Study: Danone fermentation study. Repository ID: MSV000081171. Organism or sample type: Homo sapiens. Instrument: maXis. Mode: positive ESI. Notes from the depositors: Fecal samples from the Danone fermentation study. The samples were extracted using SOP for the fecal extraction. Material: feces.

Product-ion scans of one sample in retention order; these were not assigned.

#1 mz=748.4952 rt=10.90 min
725.833 100
725.499 92
726.170 60
726.502 37
745.171 24
744.841 23
726.834 18
744.503 16
745.508 11
226.950 10
727.170 6
725.769 4
725.966 4
726.064 4
724.776 4
430.916 3

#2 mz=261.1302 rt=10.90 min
261.131 100
86.069 4
162.980 3
90.111 3
209.827 2
164.104 2
90.970 2
218.135 2

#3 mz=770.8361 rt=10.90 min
226.950 100
725.836 31
158.964 29
430.913 26
362.924 24
498.905 22
769.177 16
768.847 16
726.169 14
725.500 13
744.850 11
294.940 10
227.955 8
744.494 7
745.174 7
702.863 6
634.883 6
566.880 5
726.502 5
567.898 4
756.318 4
726.812 4
363.927 4
745.517 4
500.912 4
744.164 4
738.519 4
754.911 4
431.915 3
499.898 3
767.518 3
163.001 3
90.977 3
726.633 3

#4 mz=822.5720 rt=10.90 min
822.568 100
226.950 26
821.050 13
362.935 8
820.576 8
430.915 8
725.836 6
803.564 5
498.896 5
158.966 5
785.501 5
785.996 5
818.521 5
803.222 4
685.388 4
819.559 4
158.154 4
802.899 4
803.901 4
820.894 3
413.989 3
621.442 3
334.012 3
762.798 3
802.042 3
666.725 3
615.581 3
616.569 3
798.505 3
117.092 3
724.990 3
756.524 3
147.000 3
372.925 3
715.183 3
264.272 3

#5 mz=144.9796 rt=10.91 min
121.966 100
144.981 28
131.961 11
123.964 3

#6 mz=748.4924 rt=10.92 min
725.833 100
725.499 78
726.166 47
744.831 32
744.496 28
726.501 18
745.171 18
726.839 13
745.504 12
744.172 7
745.840 6
727.174 6
725.148 6
724.826 4
226.951 4
709.384 3

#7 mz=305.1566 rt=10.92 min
305.157 100
212.236 7
303.144 3
190.137 2
237.989 2
235.099 2
249.146 2

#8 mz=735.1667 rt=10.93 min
226.950 100
735.170 51
430.917 47
733.498 26
158.963 24
718.868 12
362.930 11
732.739 10
699.447 8
270.973 8
709.043 8
689.459 7
490.958 6
248.161 6
186.120 6
717.565 6
724.262 6
294.936 6
322.294 6
662.111 6
261.917 5
379.249 5
714.702 5
731.528 5
392.916 5
408.252 5
641.427 5
731.493 5
229.146 5
215.148 5
421.159 5
604.106 5
660.807 5
697.854 5
713.854 5
719.523 5

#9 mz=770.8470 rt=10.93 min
226.951 100
158.963 42
498.905 35
430.916 27
362.926 26
566.885 20
725.838 20
744.492 14
726.171 13
744.831 13
769.201 11
725.486 9
745.168 9
634.884 8
726.505 8
726.833 6
90.977 5
768.208 5
745.510 5
228.954 5
768.834 5
749.506 4
432.925 4
499.927 4
500.966 4
294.941 4
363.005 3
677.346 3
746.821 3

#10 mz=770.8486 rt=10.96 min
226.951 100
430.914 28
498.908 27
158.965 23
362.927 19
744.499 18
725.833 17
768.860 15
744.844 15
725.496 13
726.169 10
566.889 9
745.154 8
634.878 6
744.161 6
769.190 6
226.898 6
767.802 6
566.818 4
745.528 4
228.956 4
725.148 4
767.508 4
768.496 3
726.486 3
726.825 3
432.949 3
749.347 3

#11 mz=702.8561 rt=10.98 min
226.952 100
430.916 44
158.964 23
362.925 16
498.904 14
699.465 13
294.938 10
698.963 10
699.953 8
566.879 6
669.437 6
90.977 6
227.951 4
365.131 3
700.471 3
432.892 3

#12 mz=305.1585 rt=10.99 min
305.157 100
212.235 3
303.182 3
244.054 2
249.862 2
91.054 1
303.140 1
213.242 1
302.985 1

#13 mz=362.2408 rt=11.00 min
362.242 100
90.977 40
226.952 36
158.964 31
360.363 3
245.127 2
252.855 1
159.969 1

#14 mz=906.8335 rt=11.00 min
226.951 100
362.923 34
430.912 29
158.964 27
634.872 26
702.864 16
294.938 13
566.891 12
903.114 12
902.600 10
770.849 9
880.279 9
498.892 7
840.859 7
703.874 7
879.929 7
160.969 5
227.955 5
200.955 5
631.095 4
90.978 4
861.987 4
270.975 4
838.831 4
218.917 4
636.876 4
771.830 4
342.880 3
570.737 3
707.864 3
903.840 3

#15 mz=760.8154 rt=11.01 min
226.951 100
757.501 62
216.921 47
734.832 38
158.962 31
352.902 29
758.023 28
488.867 26
756.986 26
624.843 19
757.043 19
490.862 18
744.158 18
498.899 17
430.908 16
735.124 16
101.068 14
207.222 14
284.810 14
362.926 14
294.941 13
420.888 13
558.842 13
739.498 12
728.168 11
202.850 11
200.948 11
423.271 11
725.834 10
735.492 10
757.314 10
525.350 10
691.030 10
710.761 10
421.888 10
184.980 10

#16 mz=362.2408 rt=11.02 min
362.241 100
90.976 24
158.965 22
226.951 20
360.361 2
227.953 2
107.968 1
156.945 1
158.911 1

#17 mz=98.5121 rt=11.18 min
87.004 100
96.009 60
97.009 36
88.953 10
77.998 7
90.947 7
88.006 4
80.975 4

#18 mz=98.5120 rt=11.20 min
96.009 100
87.005 72
97.010 17
90.951 13
88.005 7
89.963 6
78.002 4
89.029 3
83.000 3
86.919 3
87.054 3

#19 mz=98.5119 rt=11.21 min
96.010 100
87.004 84
97.011 13
88.003 8
90.949 5
95.010 3

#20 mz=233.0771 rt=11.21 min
233.077 100
188.921 17
211.936 15
209.952 8
170.917 7
161.991 7
136.968 6
177.951 6
210.929 6
117.070 6
140.959 5
188.965 5
155.974 5
210.890 5
150.984 5
164.987 5
188.007 5
208.857 5
231.008 5
105.031 4
214.912 4
217.967 4
186.933 4
178.991 4
173.998 3
208.968 3
194.995 3

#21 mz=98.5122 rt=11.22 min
96.010 100
87.005 88
97.010 12
77.999 11
88.006 3

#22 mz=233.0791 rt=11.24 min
233.076 100
211.940 32
170.916 10
191.938 9
193.926 7
228.914 6
217.854 6
227.118 6
209.070 6
217.116 6
131.972 5
188.925 5
152.905 5
214.919 5
154.991 4
194.950 4
157.974 4
177.966 4
218.067 4
136.936 4
178.913 4
209.943 4
162.066 4
164.996 4
186.926 4
145.936 4
188.906 4
192.980 4
212.935 4
206.969 4
215.017 3
230.858 3
184.959 3
190.970 3
167.956 3
213.882 3

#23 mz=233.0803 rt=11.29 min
233.077 100
211.936 22
209.065 15
152.906 8
105.028 7
188.926 7
186.933 6
203.229 6
225.911 5
229.957 5
207.056 4
156.973 4
202.878 4
155.970 4
227.958 4
191.937 4
193.049 4
197.008 4
212.985 4
149.059 4
173.927 4
190.959 4
158.928 3
168.922 3
190.946 3
211.014 3

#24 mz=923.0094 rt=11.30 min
923.013 100
789.991 53
677.975 30
321.927 21
565.965 13
247.930 10
250.912 9
453.951 8
259.928 8
245.939 7
678.986 7
790.980 7
545.957 6
319.931 6
342.922 6
341.931 5
175.983 5
339.944 5
523.950 5
433.936 4
413.930 4
657.964 4
229.924 4
677.884 4
655.983 4
808.015 4
543.953 3
566.966 3
246.917 3
454.930 3
297.932 3
271.933 3
232.913 3
563.978 3
413.965 2
495.953 2

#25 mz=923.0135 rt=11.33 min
923.014 100
789.991 54
677.977 41
790.983 13
565.964 13
675.985 9
453.953 9
321.936 9
247.931 8
341.937 7
342.920 6
433.945 6
566.961 5
657.959 5
256.968 5
319.928 5
434.934 5
249.930 4
789.903 4
246.921 4
678.983 4
236.965 4
431.945 4
229.922 3
679.190 3
769.952 3
756.206 3
250.901 3
234.961 3
228.913 3
677.917 3
339.940 3
543.370 3
563.981 3
259.927 3
852.292 3

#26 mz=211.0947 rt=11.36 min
149.058 100
188.921 23
105.035 21
130.088 15
209.079 14
169.916 12
197.952 10
197.133 9
95.049 8
150.058 8
117.095 8
143.999 7
145.103 7
99.078 7
87.045 7
131.089 6
125.987 6
207.931 6
143.974 5
172.950 5
186.957 5
193.938 5
170.911 5

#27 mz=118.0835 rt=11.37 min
118.086 100
94.946 10
76.933 5

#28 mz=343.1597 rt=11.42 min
163.076 100
105.034 19
164.081 12
327.897 6
272.870 5
261.009 5
263.870 5
150.983 5
188.928 5
283.030 5
340.891 5
264.910 5
250.884 4
304.358 4
211.001 4
318.875 4
319.852 4
295.962 3
288.923 3
300.859 3

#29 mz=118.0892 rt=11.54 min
118.087 100
76.932 6
95.016 6
94.944 5

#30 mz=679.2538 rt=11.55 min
365.136 100
337.102 51
428.940 15
366.135 15
338.115 12
572.850 8
531.816 7
638.981 7
562.725 6
332.844 6
367.140 6
496.773 6
585.010 6
339.098 6
557.211 6
595.167 6
307.107 5
334.095 5
364.200 5
619.375 5
540.260 5
568.868 5
474.016 4
324.845 4
532.698 4
129.052 4
506.836 4
532.825 4
